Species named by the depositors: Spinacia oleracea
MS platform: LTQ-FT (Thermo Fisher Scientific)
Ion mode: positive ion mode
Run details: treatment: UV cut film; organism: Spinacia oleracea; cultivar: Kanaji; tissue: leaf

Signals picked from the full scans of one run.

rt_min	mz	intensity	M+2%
28.24	1140.659	1.0e4	-
28.27	691.028	1.6e4	-
28.27	1105.622	9.3e3	-
28.27	460.692	8.6e3	-
28.27	425.256	8.1e3	-
28.30	1009.191	1.8e4	-
28.30	614.252	1.4e4	-
28.30	789.741	1.2e4	-
28.30	502.572	9.4e3	-
28.30	1113.375	7.5e3	-
28.35	394.874	9.1e3	-
28.35	308.001	9.0e3	-
28.35	502.565	8.9e3	-
28.35	425.248	8.1e3	-
28.35	810.456	6.7e3	-
28.41	552.837	1.3e4	-
28.41	789.757	1.1e4	-
28.41	394.883	1.0e4	-
28.41	502.579	9.9e3	-
28.41	614.279	8.5e3	-
28.41	368.558	7.9e3	-
28.41	1086.236	7.2e3	-
28.41	378.030	6.9e3	-
28.43	267.558	2.3e4	-
28.43	534.603	2.1e4	-
28.43	236.184	1.9e4	-
28.43	1382.051	1.3e4	-
28.43	460.705	1.2e4	-
28.43	425.269	1.2e4	-
28.43	810.624	6.6e3	-
28.47	394.894	1.4e4	-
28.47	1077.468	1.2e4	-
28.50	502.551	1.4e4	-
28.50	460.672	1.2e4	-
28.53	691.005	1.9e4	-
28.53	789.718	1.5e4	-
28.55	350.117	2.1e4	-
28.55	308.001	9.6e3	-
28.58	612.210	8.0e3	-
28.58	368.545	7.7e3	-
28.58	266.233	7.2e3	-
28.61	614.233	1.6e4	-
28.61	552.813	1.3e4	-
28.61	394.868	1.2e4	-
28.61	502.558	9.8e3	-
28.61	460.679	9.1e3	-
28.61	425.242	8.8e3	-
28.61	921.341	8.4e3	-
28.64	541.282	1.7e4	-
28.67	691.026	1.3e4	-
28.67	394.874	7.8e3	-
28.67	425.248	7.4e3	-
28.70	823.375	1.0e4	-
28.72	691.017	1.5e4	-
28.75	394.881	1.2e4	-
28.78	551.353	1.4e4	-
28.78	789.731	1.2e4	-
28.78	521.093	7.3e3	-
28.81	309.998	1.1e4	-
28.84	266.233	7.2e3	-
28.87	1211.435	1.2e4	-
28.87	1211.936	8.2e3	-
28.87	816.291	7.4e3	-
28.90	350.117	2.1e4	-
28.90	691.024	1.7e4	-
28.90	692.966	1.5e4	-
28.90	692.537	1.5e4	-
28.90	692.680	1.3e4	-
28.90	502.566	9.4e3	-
28.90	810.625	8.2e3	-
28.90	460.685	7.9e3	-
28.93	614.263	2.1e4	-
28.93	1426.654	1.7e4	-
28.93	692.823	1.6e4	-
28.93	552.839	1.6e4	-
28.93	789.755	1.6e4	-
28.93	1277.584	1.3e4	-
28.93	1042.731	1.2e4	-
28.93	425.264	1.2e4	-
28.93	1042.563	1.0e4	-
28.93	368.562	9.9e3	-
28.93	1211.186	8.1e3	-
28.97	691.065	1.3e4	-
28.97	789.739	1.3e4	-
28.97	614.283	1.2e4	-
28.97	693.108	1.1e4	-
28.97	460.714	8.3e3	-
28.97	359.735	8.2e3	-
28.97	249.206	8.0e3	-
28.97	815.789	7.9e3	-
28.97	382.030	7.6e3	-
28.97	269.800	7.3e3	-
28.97	810.450	7.3e3	-
29.00	693.252	8.5e3	-
29.00	425.254	8.4e3	-
29.00	539.598	8.1e3	-
29.00	460.691	7.3e3	-
29.03	1324.623	2.6e4	-
29.03	614.252	1.4e4	-
29.03	1025.889	8.7e3	-
29.03	425.248	8.3e3	-
29.03	378.030	7.5e3	-
29.03	1062.073	7.4e3	-
29.06	691.036	1.5e4	-
29.06	1145.541	1.2e4	-
29.06	1012.569	1.1e4	-
29.06	309.998	1.0e4	-
29.06	394.884	8.7e3	-
29.06	425.260	7.8e3	-
29.06	368.558	7.6e3	-
29.06	215.841	6.8e3	-
29.09	846.973	6.6e3	-
29.12	724.125	1.1e4	-
29.12	308.001	1.1e4	-
29.12	852.309	8.2e3	-
29.12	724.268	7.6e3	-
29.15	789.761	1.3e4	-
29.15	394.891	1.2e4	-
29.15	460.703	1.1e4	-
29.15	425.268	1.1e4	-
29.15	723.838	1.1e4	-
29.15	1105.653	9.5e3	-
29.15	368.568	8.0e3	-
29.15	1265.964	7.7e3	-
29.18	236.184	2.2e4	-
29.18	1277.583	1.6e4	-
29.18	552.840	1.4e4	-
29.18	502.584	1.3e4	-
29.18	921.388	1.2e4	-
29.18	1382.046	1.0e4	-
29.22	691.043	2.1e4	-
29.28	552.846	1.3e4	-
29.28	308.001	8.7e3	-
29.31	789.776	1.1e4	-
29.31	460.711	7.0e3	-
29.38	309.998	1.1e4	-
29.41	502.579	9.7e3	-
29.41	460.697	9.2e3	-
29.44	921.375	8.7e3	-
29.47	350.117	2.2e4	-
29.47	236.184	1.8e4	-
29.54	460.709	8.9e3	-
29.54	394.896	8.4e3	-
29.54	425.272	8.0e3	-
29.57	552.848	1.2e4	-
29.57	502.588	9.2e3	-
29.60	611.289	2.0e4	-
29.60	614.268	1.3e4	-
29.60	394.891	1.0e4	-
29.63	551.353	1.3e4	-
29.70	541.282	1.9e4	-
29.73	552.820	1.1e4	-
29.73	394.877	7.6e3	-
29.73	502.570	7.4e3	-
29.73	460.688	6.6e3	-
29.76	1105.605	8.7e3	-
29.76	921.345	8.3e3	-
29.76	614.231	7.8e3	-
29.76	669.146	7.7e3	-
29.79	394.883	1.2e4	-
29.79	425.260	1.1e4	-
29.79	309.998	1.1e4	-
29.82	691.008	1.1e4	-
29.82	552.811	9.3e3	-
29.86	308.001	1.1e4	-
29.86	394.869	8.3e3	-
29.86	425.243	6.8e3	-
29.89	609.267	1.4e4	-
29.89	1105.640	9.3e3	-
29.92	691.022	1.5e4	-
29.92	552.828	1.2e4	-
29.92	460.689	8.5e3	-
29.95	870.971	8.9e3	-
29.99	1045.369	2.6e4	-
29.99	614.245	1.5e4	-
29.99	789.737	1.2e4	-
29.99	394.878	9.9e3	-
29.99	425.252	8.9e3	-
29.99	502.566	8.2e3	-
30.02	1044.767	2.2e4	-
30.02	1045.569	2.1e4	-
30.02	381.036	1.0e4	-
30.02	1044.563	8.2e3	-
30.05	789.731	8.8e3	-
30.08	625.277	8.6e3	-
30.11	1155.844	1.6e4	-
30.11	552.835	1.2e4	-
30.11	818.915	1.1e4	-
30.11	309.998	1.0e4	-
30.14	549.124	1.1e4	-
30.14	308.001	1.0e4	-
30.17	350.117	2.2e4	-
30.24	614.265	1.4e4	-
30.24	552.841	1.1e4	-
30.24	502.584	8.2e3	-
30.27	614.259	1.4e4	-
30.27	425.261	8.5e3	-
30.30	1277.583	1.3e4	20
30.30	347.076	8.7e3	-
30.33	691.061	1.2e4	-
